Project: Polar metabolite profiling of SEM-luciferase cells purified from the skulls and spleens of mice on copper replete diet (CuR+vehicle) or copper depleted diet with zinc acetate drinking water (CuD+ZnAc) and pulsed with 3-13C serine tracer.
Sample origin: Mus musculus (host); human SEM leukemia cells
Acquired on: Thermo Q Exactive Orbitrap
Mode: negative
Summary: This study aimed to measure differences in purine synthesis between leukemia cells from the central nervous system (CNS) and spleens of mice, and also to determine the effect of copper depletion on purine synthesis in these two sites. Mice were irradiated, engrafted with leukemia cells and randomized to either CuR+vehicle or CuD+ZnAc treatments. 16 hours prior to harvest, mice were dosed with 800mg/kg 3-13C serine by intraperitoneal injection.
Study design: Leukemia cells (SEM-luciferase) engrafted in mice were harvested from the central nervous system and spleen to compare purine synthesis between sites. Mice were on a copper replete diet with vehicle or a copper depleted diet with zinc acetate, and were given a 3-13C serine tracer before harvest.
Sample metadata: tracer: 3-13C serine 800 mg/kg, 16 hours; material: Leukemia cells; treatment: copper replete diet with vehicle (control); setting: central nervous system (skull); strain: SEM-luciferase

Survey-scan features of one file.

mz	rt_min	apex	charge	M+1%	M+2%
598.237	2.20	3.3e5	-	-	-
662.225	2.22	2.5e6	1	40	-
173.119	2.22	2.1e6	-	-	-
236.093	2.22	1.7e6	-	-	-
157.087	2.22	1.7e6	-	-	-
845.246	2.22	1.6e6	1	39	-
364.990	2.22	9.7e5	-	-	-
178.984	2.22	9.5e5	-	-	-
515.983	2.22	9.4e5	-	-	-
531.088	2.22	7.2e5	-	-	-
241.145	2.22	7.2e5	-	-	-
185.028	2.22	6.9e5	-	-	-
330.608	2.22	6.8e5	-	-	-
169.088	2.22	5.0e5	-	-	-
149.061	2.22	4.5e5	-	-	-
149.001	2.22	4.1e5	-	-	-
209.010	2.22	3.6e5	-	-	-
212.166	2.22	3.6e5	-	-	-
471.993	2.22	3.5e5	-	-	-
149.993	2.22	3.5e5	-	-	-
125.097	2.22	3.0e5	-	-	-
154.088	2.22	2.8e5	-	-	-
170.992	2.22	2.5e5	-	-	-
150.020	2.22	2.4e5	-	-	-
237.052	2.24	1.6e6	-	-	-
243.161	2.24	1.2e6	-	-	-
153.023	2.24	1.2e6	-	-	-
179.001	2.24	1.1e6	-	-	-
664.258	2.24	1.0e6	-	-	-
207.013	2.24	9.7e5	-	-	-
202.109	2.24	9.0e5	-	-	-
176.036	2.24	6.1e5	-	-	-
461.042	2.24	5.6e5	-	-	-
107.062	2.24	5.2e5	-	-	-
182.038	2.24	4.8e5	-	-	-
429.024	2.24	4.8e5	-	-	-
167.018	2.24	4.5e5	-	-	-
197.083	2.24	4.4e5	-	-	-
382.552	2.24	3.6e5	-	-	-
503.983	2.26	4.3e6	1	25	8
126.996	2.26	3.9e6	1	8	33
277.030	2.26	3.7e6	1	14	-
236.003	2.26	3.6e6	1	11	-
197.013	2.26	3.0e6	1	10	30
279.993	2.26	2.1e6	-	-	-
121.041	2.26	2.1e6	-	-	-
165.067	2.26	1.4e6	-	-	-
149.036	2.26	1.2e6	-	-	-
623.983	2.26	4.8e5	-	-	-
133.041	2.26	4.3e5	-	-	-
219.024	2.26	3.3e5	-	-	-
144.976	2.26	2.9e5	-	-	-
215.093	2.26	2.8e5	-	-	-
893.580	2.26	2.6e5	-	-	-
323.170	2.26	2.0e5	-	-	-
125.988	2.28	6.8e5	-	-	-
193.992	2.28	4.7e5	-	-	-
179.072	2.28	4.4e5	-	-	-
312.997	2.29	1.8e6	-	-	-
423.967	2.29	8.5e5	-	-	-
187.098	2.29	6.2e5	-	-	-
185.082	2.29	5.0e5	-	-	-
133.017	2.29	4.9e5	-	-	-
259.034	2.29	3.4e5	-	-	-
232.025	2.29	2.9e5	-	-	-
135.046	2.31	3.8e5	-	-	-
385.035	2.31	3.4e5	-	-	-
161.010	2.31	3.3e5	-	-	-
136.990	2.31	2.5e5	-	-	-
194.083	2.33	2.8e5	-	-	-
168.013	2.35	1.2e6	-	-	-
179.057	2.35	6.6e5	-	-	-
149.993	2.35	3.9e5	-	-	-
227.141	2.35	3.4e5	-	-	-
213.964	2.35	2.9e5	-	-	-
873.610	2.35	2.6e5	-	-	-
241.120	2.37	1.8e6	-	-	-
192.067	2.37	9.1e5	-	-	-
209.991	2.37	6.3e5	-	-	-
143.072	2.37	6.0e5	-	-	-
465.110	2.37	6.0e5	-	-	-
171.067	2.37	5.4e5	-	-	-
187.062	2.37	3.6e5	-	-	-
129.039	2.37	2.0e5	-	-	-
137.025	2.39	1.1e6	-	-	-
165.056	2.39	5.8e5	-	-	-
172.098	2.39	5.1e5	-	-	-
185.987	2.39	3.0e5	-	-	-
106.041	2.41	2.8e6	-	-	-
381.982	2.41	1.6e6	-	-	-
159.103	2.41	8.6e5	-	-	-
220.066	2.41	5.5e5	-	-	-
148.988	2.41	4.8e5	-	-	-
761.551	2.41	2.8e5	-	-	-
195.012	2.41	2.2e5	-	-	-
364.062	2.43	1.3e6	-	-	-
131.072	2.43	9.3e5	-	-	-
468.955	2.43	9.3e5	-	-	-
182.987	2.43	6.9e5	-	-	-
222.971	2.43	4.7e5	-	-	-
